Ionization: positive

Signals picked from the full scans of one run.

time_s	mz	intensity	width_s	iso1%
797	675.269	4.9e1	9	-
797	616.414	4.1e1	7	-
797	638.273	1.3e2	22	-
797	621.269	1.0e2	11	-
798	689.283	1.4e2	24	-
798	245.882	5.8e1	10	-
798	691.290	4.3e1	12	-
798	392.270	9.3e1	12	-
799	671.274	1.3e2	33	-
799	658.294	9.7e1	15	-
799	641.288	8.9e1	27	-
799	311.255	4.5e1	6	-
799	186.982	6.7e1	44	-
799	675.282	4.9e1	11	-
800	393.277	5.9e1	19	-
801	615.416	5.0e1	6	-
802	633.410	6.4e1	4	-
802	690.281	6.4e1	4	-
802	133.976	4.4e1	15	-
803	673.286	1.6e2	14	55
803	615.403	6.0e1	10	-
804	391.275	4.8e1	6	-
804	675.277	4.3e1	5	-
805	707.471	4.6e1	22	-
805	705.288	6.6e1	7	-
805	278.245	6.2e1	9	-
805	595.471	4.3e1	15	-
805	752.520	4.3e1	4	62
806	671.276	1.3e2	18	-
806	392.274	7.9e1	4	-
807	673.288	1.6e2	12	-
807	687.273	6.3e1	25	47
807	633.415	5.4e1	10	-
807	245.879	4.8e1	14	-
808	621.274	1.1e2	12	-
808	672.279	8.0e1	29	-
808	113.015	4.5e1	6	-
808	572.477	4.5e1	15	-
808	705.282	7.0e1	33	-
808	690.292	7.0e1	7	-
